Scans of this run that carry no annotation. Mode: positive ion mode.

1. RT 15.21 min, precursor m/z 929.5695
{(278.9937 47) (281.0095 89) (325.0006 999) (326.0019 49) (504.3445 68) (861.6152 240)}

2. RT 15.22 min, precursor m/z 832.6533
{(86.0950 195) (184.0709 62) (242.9112 90) (504.3444 164) (576.4667 95) (649.5220 196) (650.5777 73) (655.5538 57) (660.4870 60) (690.9195 56) (716.2816 142) (732.7604 82) (735.5425 65) (773.5041 225) (774.5847 84) (794.5970 96) (807.6315 95) (808.5865 67) (809.1063 89) (810.1069 187) (810.6052 180) (832.6589 999)}

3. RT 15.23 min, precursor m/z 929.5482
{(325.0006 999) (326.0017 49) (504.3446 68) (619.2849 41) (861.6115 207) (929.5418 463)}

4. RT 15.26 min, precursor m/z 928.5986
{(146.9789 52) (277.0145 55) (325.0005 999) (504.3403 151) (802.5544 78) (860.6123 636) (861.6104 189) (882.5811 163) (928.5878 234)}

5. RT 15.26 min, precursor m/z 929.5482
{(86.0959 43) (278.9967 64) (325.0008 999) (325.9995 61) (504.3452 59) (810.5979 45) (861.6109 132) (929.5424 566)}

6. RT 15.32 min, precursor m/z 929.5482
{(261.2213 130) (278.9963 55) (281.0040 103) (324.9990 999) (326.0005 95) (504.3422 215) (526.9308 54) (619.2905 77) (794.6041 133) (811.5958 50) (833.6506 83) (835.6545 41) (844.6159 55) (861.6014 117) (897.5758 62) (898.0552 40) (907.0287 103) (929.5438 773)}

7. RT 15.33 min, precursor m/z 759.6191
{(184.0728 999)}

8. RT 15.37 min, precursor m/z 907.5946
{(208.0619 29) (278.9878 23) (279.9965 51) (356.0677 24) (439.2900 23) (557.2404 33) (558.2468 25) (559.2385 19) (568.2758 22) (580.2883 21) (599.3635 21) (629.5361 18) (670.3675 37) (672.3717 22) (775.5623 25) (810.5643 21) (833.6490 129) (834.6461 41) (835.0339 25) (838.6230 18) (846.6210 19) (907.5889 999)}

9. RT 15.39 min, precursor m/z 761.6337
{(184.0723 999) (185.0741 45)}

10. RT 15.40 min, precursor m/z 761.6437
{(184.0719 999) (185.0750 66) (761.6466 276)}

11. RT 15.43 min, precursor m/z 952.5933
{(322.9974 42) (325.0005 90) (622.3427 47) (833.6486 50) (906.5898 999) (907.5844 388)}

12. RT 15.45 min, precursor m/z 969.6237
{(100.1116 56) (226.9301 51) (295.0857 75) (774.5869 107) (833.6500 999) (834.6514 262) (901.6371 142) (923.7841 56) (949.2604 48)}

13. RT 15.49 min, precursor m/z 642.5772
{(87.0447 17) (173.1269 6) (192.0973 14) (226.9523 32) (299.2251 27) (334.9555 15) (353.0318 6) (405.8230 11) (572.1395 9) (597.5871 9) (610.6982 14) (612.8314 5) (640.3009 12) (642.5780 999)}

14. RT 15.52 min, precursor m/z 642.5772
{(60.0434 8) (133.0848 35) (207.1573 37) (288.9113 8) (307.0245 32) (369.3570 11) (401.1429 24) (429.8873 24) (506.7621 29) (552.7993 34) (584.6755 21) (588.6462 23) (597.2717 6) (610.6843 30) (612.8741 17) (642.5756 999)}

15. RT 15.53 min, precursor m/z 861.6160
{(86.0580 24) (96.0310 29) (146.9756 36) (325.0045 27) (545.4596 51) (627.7501 24) (678.5372 79) (725.5494 32) (774.1758 32) (775.1063 34) (794.6144 89) (801.5357 32) (802.5341 146) (816.7423 27) (821.6495 24) (833.6524 57) (834.6405 26) (836.6032 108) (837.6147 53) (838.6151 44) (852.5967 35) (861.6134 999)}

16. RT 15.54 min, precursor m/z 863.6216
{(184.0722 73) (736.5598 113) (795.6331 999) (796.6345 235) (863.6230 168)}

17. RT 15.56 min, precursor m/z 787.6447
{(184.0730 999)}

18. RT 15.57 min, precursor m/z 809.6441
{(86.0611 18) (86.0961 64) (146.9821 74) (184.0736 105) (194.1612 13) (287.2379 11) (626.3503 11) (626.5206 28) (626.5807 53) (627.5313 34) (627.5913 17) (750.4987 44) (750.5740 156) (751.5249 71) (751.5704 49) (763.5849 19) (782.5638 24) (783.8618 11) (795.6295 31) (796.6392 48) (797.6409 19) (809.6452 999)}

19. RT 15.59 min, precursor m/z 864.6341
{(184.0728 408) (737.5602 49) (796.6348 999) (797.6349 104) (864.6451 576)}

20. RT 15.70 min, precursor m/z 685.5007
{(67.0527 49) (90.9744 118) (104.1060 48) (231.1224 63) (317.2083 75) (617.5090 999) (618.5151 191)}

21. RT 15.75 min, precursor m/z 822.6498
{(86.0963 48) (184.0730 182) (226.9485 15) (554.3629 8) (639.5883 40) (713.7941 9) (755.5392 8) (763.5778 141) (764.5837 8) (822.6479 999)}

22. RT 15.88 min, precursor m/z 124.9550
{(43.0183 489) (51.9395 160) (67.9350 224) (70.9419 181) (77.0367 115) (83.9293 999) (84.9357 635) (92.9535 111) (98.9836 281)}

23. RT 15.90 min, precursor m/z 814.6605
{(184.0726 999) (185.0760 76)}

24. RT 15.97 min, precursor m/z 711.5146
{(46.0654 124) (99.0789 46) (226.9465 46) (643.5251 999) (644.5331 198)}

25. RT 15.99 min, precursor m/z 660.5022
{(40.9607 508) (178.9259 159) (184.0708 202) (227.9615 165) (231.1740 331) (245.8896 250) (278.2867 117) (306.8962 72) (320.8658 161) (369.3490 274) (387.8764 111) (398.3725 179) (444.8577 91) (456.8073 108) (469.3603 162) (524.7860 88) (568.8980 156) (574.8134 311) (610.7077 127) (642.6176 405) (643.5853 218) (660.5056 999)}

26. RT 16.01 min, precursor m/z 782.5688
{(121.0987 16) (145.0978 25) (184.0739 366) (185.0766 34) (226.9508 46) (363.2857 35) (414.9112 18) (480.8222 15) (599.4962 44) (715.5633 15) (723.4918 43) (723.5421 34) (724.4791 43) (782.5637 999)}

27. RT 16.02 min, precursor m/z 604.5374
{(73.0647 87) (81.0708 73) (85.0975 77) (90.9763 123) (95.0874 52) (109.0985 113) (111.1181 84) (207.1082 80) (263.1615 40) (265.2468 56) (266.2560 45) (267.2663 65) (273.0014 67) (278.9908 42) (332.9060 99) (339.3383 47) (400.9383 39) (469.1847 78) (526.7708 63) (530.7266 73) (588.3072 56) (604.5386 999)}

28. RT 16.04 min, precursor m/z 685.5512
{(45.0351 12) (81.0661 11) (104.1058 33) (161.1272 25) (184.0698 36) (199.1691 21) (253.9835 8) (317.2072 94) (329.0520 24) (346.8857 20) (415.0581 25) (429.0810 49) (430.0913 17) (541.7213 17) (585.6528 25) (606.8899 19) (652.1398 14) (653.4559 11) (653.8198 30) (654.1885 20) (681.0069 13) (685.5521 999)}

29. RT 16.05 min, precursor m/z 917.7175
{(184.0698 56) (277.2189 47) (287.2295 94) (317.2095 71) (326.0026 69) (623.4915 58) (676.5905 148) (809.6492 196) (810.6379 76) (820.6234 74) (821.6473 67) (840.0405 68) (853.6447 59) (871.5914 55) (882.7448 82) (885.5786 44) (886.1044 75) (899.0905 68) (901.0903 53) (908.6259 56) (909.0487 80) (917.7189 999)}

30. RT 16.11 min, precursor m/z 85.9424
{(40.9693 120) (56.0516 751) (57.9364 999) (58.0642 211) (68.9336 186) (71.0724 548)}

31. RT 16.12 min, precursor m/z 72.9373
{(43.0177 299) (45.0351 641) (55.9345 999) (56.1439 74) (59.0494 66) (72.9371 614)}

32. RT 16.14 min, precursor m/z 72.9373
{(42.0336 122) (44.0498 271) (45.0340 239) (55.9349 999) (72.9362 809)}

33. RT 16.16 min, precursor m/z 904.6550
{(627.5345 41) (777.5941 65) (835.6654 94) (836.6670 999) (837.6684 101) (904.6528 128)}

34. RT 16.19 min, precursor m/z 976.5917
{(106.9499 46) (113.0592 41) (835.9698 46) (836.6685 43) (837.6702 44) (885.1016 56) (930.5842 999) (931.5897 409) (954.0124 64) (976.5929 585)}

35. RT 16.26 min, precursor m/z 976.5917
{(809.6567 43) (832.5751 63) (835.6599 53) (836.6548 54) (907.0868 58) (930.5861 999) (931.5869 259) (976.5917 323)}

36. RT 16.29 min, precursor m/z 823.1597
{(86.0961 123) (184.0724 169) (626.5775 40) (750.5737 158) (751.5795 98) (763.5638 73) (776.5912 207) (777.5936 45) (808.5804 54) (809.6469 999) (810.5901 51) (810.6501 417) (811.6592 155)}

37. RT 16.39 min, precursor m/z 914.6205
{(90.9759 52) (654.5569 41) (787.5508 57) (846.6299 999) (847.6376 154) (852.6897 45) (879.7290 57) (914.6154 218)}

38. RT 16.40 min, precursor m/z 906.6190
{(158.9633 110) (184.0759 48) (368.3558 48) (467.3812 50) (607.4825 72) (629.5424 56) (655.5587 75) (779.5543 81) (835.6432 52) (838.6263 999) (839.6357 304) (898.6390 58) (906.6114 688)}

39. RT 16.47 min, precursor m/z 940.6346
{(46.0655 57) (813.5677 63) (872.6475 999) (873.6473 189) (940.6351 176)}

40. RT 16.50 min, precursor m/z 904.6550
{(777.5933 58) (835.6632 83) (836.6682 999) (837.6698 122) (904.6528 161)}

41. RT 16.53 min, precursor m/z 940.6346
{(86.0957 90) (191.1397 43) (324.9942 41) (440.9438 42) (835.6547 58) (872.6439 999) (873.6561 120) (905.7574 48) (940.6391 286)}

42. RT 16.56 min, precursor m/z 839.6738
{(86.0978 42) (184.0730 999) (226.9512 66) (525.2974 44) (525.8308 44) (557.8047 48) (821.6752 68) (839.6794 559)}

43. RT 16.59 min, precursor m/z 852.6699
{(86.0936 84) (140.0657 77) (184.0718 514) (185.0727 123) (186.0751 74) (226.9512 93) (430.8501 36) (466.1348 51) (536.3268 92) (579.5186 43) (732.5961 34) (760.8079 92) (784.5692 53) (784.6022 46) (785.5681 55) (789.6111 78) (793.5547 56) (820.6646 38) (825.6732 34) (829.4845 56) (835.6740 85) (852.6741 999)}

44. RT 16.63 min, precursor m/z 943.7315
{(145.1010 15) (280.0067 23) (324.9916 15) (369.2422 13) (517.8513 16) (616.4882 28) (646.5125 22) (659.2039 26) (661.4719 46) (808.5926 11) (809.4549 10) (812.6720 13) (829.5022 27) (839.4965 14) (849.6464 13) (864.6426 10) (880.7287 25) (881.7505 16) (888.6292 18) (897.6199 21) (940.4935 16) (943.7343 999)}

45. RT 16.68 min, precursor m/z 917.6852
{(790.5971 56) (849.6796 999) (850.6808 174)}

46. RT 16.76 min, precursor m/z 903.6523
{(226.9460 90) (503.0919 44) (567.6913 57) (618.3818 43) (619.3557 84) (627.5412 126) (652.5942 107) (715.2381 46) (776.5869 61) (835.6009 120) (835.6628 999) (836.5887 48) (836.6732 283) (848.6456 76) (880.4770 55) (903.6633 420)}

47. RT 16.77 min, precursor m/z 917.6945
{(119.0515 53) (143.0023 59) (226.9503 53) (283.9960 56) (305.1326 64) (341.2024 68) (425.8921 89) (616.4872 70) (753.8380 57) (765.6097 53) (782.7939 54) (790.5524 114) (814.5872 59) (824.6615 103) (849.6766 999) (850.6290 73) (850.6729 186) (850.7695 68) (853.4977 89) (862.7797 73) (885.5487 156) (888.6517 67)}

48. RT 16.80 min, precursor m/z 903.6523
{(226.9500 91) (260.0613 45) (618.3783 45) (619.3693 94) (652.6029 67) (776.5916 104) (777.5686 43) (780.5504 60) (804.5541 43) (818.9997 99) (824.6506 45) (825.6620 60) (831.5870 55) (835.6649 999) (836.6653 322) (840.6327 65) (857.5961 111) (858.1278 56) (903.6409 279)}

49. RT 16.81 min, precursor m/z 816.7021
{(184.0726 999) (185.0773 133) (816.6993 558)}

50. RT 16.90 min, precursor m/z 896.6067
{(86.0953 97) (278.9937 87) (557.2073 23) (560.4994 26) (612.3788 50) (647.6089 29) (658.3604 31) (669.3858 34) (669.4108 38) (672.3786 43) (775.5136 31) (823.6589 107) (824.6665 58) (825.6700 33) (826.7230 47) (828.5505 110) (832.4688 63) (837.5850 30) (846.5060 60) (852.6187 28) (874.6085 23) (896.6077 999)}

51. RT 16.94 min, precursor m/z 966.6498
{(46.0664 128) (83.0852 81) (292.9286 44) (605.5539 41) (839.5794 72) (898.6643 999) (899.6664 200) (922.0056 46) (933.1062 50) (934.5876 42) (966.6471 316)}

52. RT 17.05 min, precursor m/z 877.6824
{(80.9727 46) (111.0811 43) (184.0729 921) (185.0772 129) (462.2551 55) (463.3297 58) (619.3696 71) (669.5265 58) (673.8331 108) (809.5783 129) (809.6365 146) (877.6849 999)}

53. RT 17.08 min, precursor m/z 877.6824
{(86.0967 132) (146.9809 57) (184.0730 854) (209.1823 43) (588.4910 34) (601.5195 46) (751.5111 48) (809.5803 233) (809.6372 144) (810.6110 42) (814.6734 37) (836.5023 40) (842.6903 49) (844.3124 36) (846.4739 60) (877.6906 999)}

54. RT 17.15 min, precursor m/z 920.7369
{(107.9640 24) (123.0348 34) (186.0741 61) (226.9369 79) (273.1802 12) (453.9545 14) (580.8394 19) (603.5284 26) (604.5258 16) (606.9912 9) (629.5383 28) (637.4756 16) (638.4869 31) (648.8589 46) (684.6975 14) (716.7962 22) (825.8614 15) (847.9732 16) (853.6317 21) (857.7332 10) (889.6386 9) (920.7377 999)}

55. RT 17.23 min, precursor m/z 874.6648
{(64.9772 80) (81.0686 23) (86.0943 26) (184.0723 54) (226.9454 61) (257.1867 34) (336.9133 23) (540.9305 33) (592.8109 28) (691.5967 57) (732.5458 23) (747.4839 25) (752.0820 24) (761.4852 63) (806.5626 114) (806.7541 42) (807.5606 28) (807.6239 36) (815.5912 104) (823.6553 36) (856.8387 26) (874.6644 999)}

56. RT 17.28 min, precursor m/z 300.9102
{(96.9376 112) (97.9380 46) (113.9761 51) (127.0404 50) (148.8723 54) (151.0314 44) (164.8733 999) (165.9778 51) (168.8653 83) (180.9031 95) (194.8836 336) (195.8028 43) (195.9173 46) (196.9013 123) (210.8771 43) (224.8923 87) (226.9106 363)}

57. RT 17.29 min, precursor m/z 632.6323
{(249.2562 49) (266.2788 348) (268.2961 351) (284.2895 126) (285.2878 91) (361.8396 27) (397.8575 80) (428.8098 20) (533.5582 46) (536.7292 16) (568.3607 52) (600.2161 32) (614.6158 160) (615.1957 20) (615.6193 202) (615.6671 23) (632.6313 999)}

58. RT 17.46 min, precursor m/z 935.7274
{(90.9768 115) (248.1563 122) (283.0236 72) (337.2542 17) (338.2713 67) (491.3744 77) (516.4567 74) (607.1941 41) (623.4949 85) (657.5135 33) (765.4539 24) (790.5371 25) (798.6438 26) (809.5829 31) (835.6008 26) (848.1960 52) (850.6507 30) (862.1582 37) (867.8595 68) (875.6979 22) (898.7844 49) (935.7213 999)}

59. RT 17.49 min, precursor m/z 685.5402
{(222.0734 17) (238.9014 18) (267.0727 31) (295.1029 17) (303.2283 15) (312.0051 24) (317.1997 18) (356.0693 21) (357.0647 22) (369.3446 17) (370.3534 26) (430.0876 40) (431.3053 17) (459.3322 16) (480.9828 14) (485.3701 34) (518.3192 35) (549.8512 14) (579.1241 14) (613.5062 21) (618.2303 32) (685.5438 999)}

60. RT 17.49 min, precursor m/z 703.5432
{(90.9735 45) (184.0724 327) (226.9508 120) (311.1414 30) (333.1948 22) (352.8687 33) (353.2239 38) (362.9276 54) (393.1988 58) (430.8566 22) (430.9099 75) (431.1679 17) (507.8842 50) (628.7306 34) (653.6374 111) (703.5430 999)}

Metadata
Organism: Homo sapiens
MS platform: 6545 Q-TOF LC/MS
Sample: method: reversed-phase LC; dose: 5 uL injection
Study: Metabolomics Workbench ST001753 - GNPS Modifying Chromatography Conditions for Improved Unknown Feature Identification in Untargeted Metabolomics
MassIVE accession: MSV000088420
